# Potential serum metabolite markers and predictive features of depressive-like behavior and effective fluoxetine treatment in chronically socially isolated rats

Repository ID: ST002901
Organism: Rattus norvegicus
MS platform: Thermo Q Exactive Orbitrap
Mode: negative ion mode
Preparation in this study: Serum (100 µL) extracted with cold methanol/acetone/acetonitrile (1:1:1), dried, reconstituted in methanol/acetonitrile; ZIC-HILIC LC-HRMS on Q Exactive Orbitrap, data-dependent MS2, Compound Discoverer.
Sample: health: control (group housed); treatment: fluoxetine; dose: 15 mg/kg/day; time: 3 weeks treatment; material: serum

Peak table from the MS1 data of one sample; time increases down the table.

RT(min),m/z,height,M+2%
5.68,173.0100,2.6e5,-
5.68,92.0351,1.9e5,-
5.68,158.0468,1.6e5,-
5.68,66.0097,1.3e5,-
5.68,570.1942,1.2e5,-
5.68,246.9918,1.0e5,-
5.68,135.9721,8.5e4,-
5.68,71.0139,8.5e4,-
5.68,188.9870,7.3e4,-
5.68,516.1393,7.0e4,-
5.68,481.0020,4.1e4,-
5.68,159.0337,3.9e4,-
5.68,85.0299,3.6e4,-
5.68,525.2695,2.6e4,-
5.68,324.9746,2.6e4,-
5.68,60.0004,1.8e4,-
5.68,200.0394,1.3e4,-
5.68,208.0547,1.1e4,-
5.74,231.0989,4.7e5,-
5.74,133.0155,4.5e5,-
5.74,567.1289,1.7e5,-
5.74,533.1444,1.3e5,-
5.74,155.0473,9.5e4,-
5.74,473.1809,8.8e4,-
5.74,550.1235,5.1e4,-
5.74,146.0292,4.0e4,-
5.74,755.2906,3.8e4,-
5.74,251.0786,3.1e4,-
5.74,200.9982,3.1e4,-
5.74,293.0337,1.7e4,-
5.74,189.0888,1.5e4,-
5.74,124.0164,1.1e4,-
5.79,232.9763,3.7e5,-
5.79,619.2721,3.5e5,8
5.79,282.1345,2.2e5,-
5.79,653.2565,1.8e5,-
5.79,206.0827,1.8e5,-
5.79,208.0620,1.2e5,-
5.79,362.1013,9.3e4,-
5.79,235.0686,9.2e4,-
5.79,186.0931,9.0e4,-
5.79,507.1652,8.4e4,-
5.79,157.0376,7.9e4,-
5.79,432.1509,7.8e4,-
5.79,308.1172,6.4e4,-
5.79,663.2839,5.7e4,-
5.79,629.2995,5.0e4,-
5.79,626.2894,4.7e4,-
5.79,807.4326,4.1e4,-
5.79,311.0772,4.0e4,-
5.79,166.0154,3.9e4,-
5.79,236.9714,3.6e4,-
5.79,470.3483,3.3e4,-
5.79,364.0981,3.0e4,-
5.79,364.0165,3.0e4,-
5.79,294.0942,2.5e4,-
5.79,164.0727,2.5e4,-
5.79,263.0226,2.2e4,-
5.79,236.0524,2.1e4,-
5.79,641.2539,2.0e4,-
5.79,149.0617,1.6e4,-
5.79,488.0282,1.6e4,-
5.79,204.9929,1.3e4,-
5.79,268.9204,8.5e3,-
5.85,389.1201,4.0e5,4
5.85,336.1517,3.2e5,-
5.85,399.1472,7.1e4,-
5.85,144.0829,6.7e4,-
5.85,276.0181,5.6e4,-
5.85,502.1568,3.6e4,-
5.85,159.0307,3.1e4,-
5.85,216.1098,3.0e4,-
5.85,291.1584,3.0e4,-
5.85,335.1480,2.3e4,-
5.85,450.1073,2.2e4,-
5.85,209.0130,1.5e4,-
5.85,328.1400,1.3e4,-
5.85,476.1772,1.1e4,-
5.91,219.0321,8.5e4,-
5.91,444.3330,3.4e4,-
5.91,292.0858,2.7e4,-
5.91,247.0276,1.3e4,-
5.91,168.0828,1.2e4,-
5.96,91.0043,4.8e5,-
5.96,512.2681,4.1e5,-
5.96,145.0782,3.5e5,-
5.96,204.0518,2.1e5,-
5.96,805.4165,6.7e4,-
5.96,261.0726,4.4e4,-
5.96,745.5027,3.6e4,-
5.96,185.0574,3.3e4,-
5.96,218.0357,3.3e4,-
5.96,175.0366,3.3e4,-
5.96,773.5338,3.1e4,-
5.96,108.0467,2.3e4,-
5.96,137.9877,9.2e3,-
6.02,473.1450,5.1e5,-
6.02,144.0465,4.9e5,-
6.02,188.0360,4.1e5,-
6.02,137.0368,1.4e5,-
